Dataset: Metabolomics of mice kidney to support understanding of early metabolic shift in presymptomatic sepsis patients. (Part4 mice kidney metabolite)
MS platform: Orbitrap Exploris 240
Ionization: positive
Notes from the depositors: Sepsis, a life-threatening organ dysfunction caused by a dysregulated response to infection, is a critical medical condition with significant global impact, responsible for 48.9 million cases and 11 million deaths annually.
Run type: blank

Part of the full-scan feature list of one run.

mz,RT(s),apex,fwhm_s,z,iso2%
119.085,525,8.5e4,22,-,-
313.178,525,6.4e4,4,-,-
267.172,526,4.3e5,7,-,-
177.127,526,3.2e5,6,-,-
98.984,526,3.2e5,3,-,-
211.109,526,2.7e5,3,-,-
155.047,526,2.1e5,3,-,-
553.408,526,1.5e5,17,-,-
159.117,526,1.3e5,4,-,-
664.457,527,2.1e5,55,-,-
427.327,528,3.5e5,4,-,-
341.278,528,2.5e5,4,-,-
241.216,528,1.8e5,30,-,-
497.272,529,4.0e5,5,-,-
499.265,529,3.9e5,4,-,-
869.598,529,3.9e5,3,-,-
210.668,529,3.6e5,3,-,-
91.961,529,3.2e5,3,-,-
107.839,529,2.1e5,3,-,-
807.623,529,4.7e5,3,-,-
613.170,529,4.7e5,5,1,-
474.354,529,4.2e5,5,-,-
426.322,529,3.0e5,3,-,-
635.151,529,2.7e5,5,-,-
565.354,529,2.7e5,7,-,-
271.238,529,2.0e5,4,-,-
158.096,529,1.6e5,9,-,-
185.154,529,1.4e5,8,-,-
482.378,530,3.0e5,3,-,-
310.201,530,3.0e5,4,-,-
281.247,530,1.7e5,8,-,-
183.174,530,1.4e5,3,-,-
380.301,531,3.0e5,2,-,-
239.070,531,2.9e5,3,-,-
87.077,531,2.2e5,7,-,-
681.997,531,2.0e5,9,-,-
237.185,531,1.3e5,26,-,-
277.237,531,1.3e5,3,-,-
193.122,531,1.1e5,7,-,-
267.268,531,1.0e5,24,-,-
193.159,531,8.8e4,7,-,-
344.186,532,3.2e5,3,-,-
351.099,532,2.7e5,3,-,-
318.300,532,1.4e5,3,-,-
179.107,532,9.4e4,4,-,-
223.097,532,3.9e5,3,-,-
177.091,532,2.2e5,4,-,-
300.202,532,1.0e5,6,-,-
277.180,532,1.0e5,24,-,-
337.272,532,7.4e4,11,-,-
332.293,533,3.4e5,7,-,-
309.119,534,2.6e5,3,-,-
445.276,534,2.5e5,4,-,-
226.141,534,1.6e5,12,-,-
326.146,534,1.3e5,5,-,-
236.072,534,1.2e5,11,-,-
121.101,534,9.1e4,7,-,-
601.375,534,8.3e4,9,-,-
287.149,534,7.9e4,10,-,-
251.128,534,1.1e5,3,-,-
227.127,534,1.1e5,13,-,-
535.335,534,9.8e4,6,-,-
203.128,535,4.5e5,4,-,-
378.249,535,2.6e5,3,-,-
374.327,535,1.4e5,3,-,-
185.081,535,1.2e5,3,-,-
477.302,535,9.3e4,7,-,-
70.065,535,7.9e4,5,-,-
195.174,535,6.5e4,3,-,-
149.045,536,4.4e5,3,-,-
181.071,536,4.1e5,3,-,-
281.173,536,3.7e5,3,-,-
143.070,536,2.7e5,9,-,-
111.044,536,2.2e5,4,-,-
335.165,536,1.5e5,5,-,-
330.210,536,1.4e5,11,-,-
357.147,536,1.2e5,9,-,-
213.185,536,1.1e5,14,-,-
355.070,536,9.4e4,3,-,-
189.978,536,8.5e4,11,-,-
431.155,536,5.6e4,3,-,-
411.094,536,4.5e5,3,-,-
381.297,536,3.6e5,12,-,-
163.060,536,2.7e5,3,-,-
281.051,536,2.4e5,3,-,-
420.154,536,2.1e5,3,-,-
224.063,536,1.9e5,3,-,-
406.138,536,1.7e5,3,-,-
300.062,536,1.2e5,3,-,-
177.993,536,1.1e5,13,-,-
282.204,536,8.6e4,10,-,-
255.158,536,8.2e4,10,-,-
136.990,536,7.7e4,5,-,-
347.125,536,7.0e4,3,-,-
319.284,536,6.7e4,5,-,-
99.080,537,8.8e4,8,-,-
125.032,537,8.1e4,12,-,-
438.379,537,7.1e4,7,-,-
354.270,537,6.8e4,6,-,-
158.118,537,5.7e4,7,-,-
